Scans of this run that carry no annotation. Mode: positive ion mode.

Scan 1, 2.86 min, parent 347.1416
mz,intensity
185.0812,999
91.0084,470
193.0503,462
91.0387,453
140.0641,453
205.0648,445
322.8506,395
345.1227,395
179.0738,378
129.0107,336
250.0894,336
338.0783,311
253.0822,294
153.0481,285
223.1640,285
139.0402,277
167.1088,269
101.9639,260
347.1445,260
207.0819,235
127.0402,227
139.0742,227
345.2263,227
291.1067,218
270.0732,193
271.0979,168
185.0381,76
233.2052,76

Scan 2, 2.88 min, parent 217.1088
mz,intensity
217.1080,999
180.0338,514
147.0290,485
194.9463,475
213.7799,475
215.1246,465
182.0906,445
198.0320,386
169.9846,366
128.9134,297
199.0865,297
127.0513,287
201.1418,247
144.1735,218

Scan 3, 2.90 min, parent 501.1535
mz,intensity
501.1559,999
373.0724,138
404.1606,138
478.1731,138
498.6564,133
251.1163,131
241.8333,121
433.1228,121
387.2282,119
405.0934,117
241.1409,114
286.1191,114
181.0517,107
207.0502,105
153.0528,102
281.1263,102
123.0761,100
140.1017,100
237.1086,100
316.1089,100
250.0546,97
283.1541,95
295.1170,95
480.2557,95
255.1478,93
140.0404,90
257.9400,90
343.1028,90

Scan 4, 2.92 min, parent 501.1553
mz,intensity
501.1576,999
499.1768,109
309.1693,101
149.0924,94
442.8072,92
420.1613,90
261.0598,85
273.0446,85
401.0658,85
352.1799,83
434.1634,79
440.9955,79
499.2702,79
387.0875,77
466.3096,77
229.0958,75
313.1189,75
498.1590,71
499.0612,71
387.2363,69
454.1282,69
472.2899,69
241.1406,68
372.0431,68
480.1857,68
110.9734,66
475.1577,66
262.9929,62

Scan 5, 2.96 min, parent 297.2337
mz,intensity
257.2442,999
268.0752,597
164.1223,575
261.1887,543
127.0582,511
211.9913,500
107.0894,467
297.2377,456
145.1216,445
295.1127,445
155.0243,434
277.1249,434
140.9016,413
202.0746,391
275.2536,391
276.2443,391
203.0689,380
209.1119,369
211.0881,315
119.1100,293
287.0899,282
295.1448,250
295.2029,217
250.0833,206
255.8031,206
131.0807,109

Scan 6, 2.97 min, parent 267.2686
mz,intensity
156.9982,999
265.1059,890
204.9994,854
265.1367,854
221.1114,818
231.1341,818
155.9724,709
136.0490,672
137.0537,672
223.1285,672
233.1203,654
115.0549,636
249.1431,636
167.0729,618
254.9889,618
221.0759,563
116.9843,473
265.2671,363
208.7725,345
208.1345,164

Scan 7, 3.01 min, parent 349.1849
mz,intensity
349.1837,999
185.0848,377
277.0518,371
201.0628,364
311.1216,339
306.1425,327
308.2531,302
226.0423,295
265.1135,295
312.0527,289
224.0657,283
140.9606,276
170.9956,276
338.8984,276
347.1332,276
258.1320,270
310.7005,264
151.0699,258
192.0504,258
267.1113,258
136.9301,251
178.9805,251
211.0703,251
213.0792,251
314.0211,251
275.1040,232
290.2243,232
289.1335,226

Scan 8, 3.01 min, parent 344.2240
mz,intensity
163.0744,999
181.0499,977
197.0669,615
327.2047,615
215.1002,582
300.2269,560
255.1285,549
269.1025,538
282.1938,538
182.0531,516
191.1413,505
268.1304,505
236.9862,472
329.2113,472
329.1572,450
344.2286,450
177.0950,439
194.9630,439
211.7709,439
227.1389,439
157.0629,417
342.3034,406
133.0798,395
194.1635,395
265.1826,395
341.1592,373
281.0849,362
327.1273,362

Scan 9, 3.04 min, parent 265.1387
mz,intensity
265.1385,999
205.0874,398
132.0233,389
247.1300,371
249.1235,362
159.0848,354
249.0957,354
219.9318,300
240.0076,300
165.0925,274
207.0589,248
263.1251,248

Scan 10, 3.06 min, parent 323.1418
mz,intensity
323.1402,999
307.1598,505
233.0710,473
304.0978,463
268.8703,442
321.1317,410
155.0660,400
303.0475,358
285.2878,337
302.3337,337
103.0660,315
263.2571,315
227.0605,305
190.8356,210
273.1515,84
268.7919,53

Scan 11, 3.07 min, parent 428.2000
mz,intensity
428.2044,999
426.2216,779
129.9026,679
265.1367,609
223.1516,529
124.9978,490
245.1312,460
128.1528,440
225.0436,410
289.0823,400
316.1050,400
317.0895,390
425.2440,370
189.0445,360
365.0920,360
135.9001,350
133.0635,340
249.1518,330
331.0515,330
211.2669,300
411.1443,290
314.9913,250
267.1466,230
272.2784,190
275.0969,150
375.3320,100
196.9911,60
315.0796,60

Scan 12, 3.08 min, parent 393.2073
mz,intensity
393.2064,999
249.0609,235
181.0499,226
95.0516,218
347.2367,218
335.0508,204
252.1296,200
165.9912,195
109.9921,182
371.2138,178
119.0532,173
337.1306,173
324.1244,169
357.1797,169
167.0365,164
258.1221,164
199.0722,160
238.0472,160
292.9838,155
265.0721,151
257.1381,142
315.1328,138
244.0139,102
279.1159,93
347.1921,89
351.2015,84
187.9979,67
281.6922,49

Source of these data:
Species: Homo sapiens
Instrument: maXis
Method: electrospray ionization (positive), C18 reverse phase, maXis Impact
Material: skin swab
Clinical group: healthy
Extract: ethanol-water (1:1)
Project: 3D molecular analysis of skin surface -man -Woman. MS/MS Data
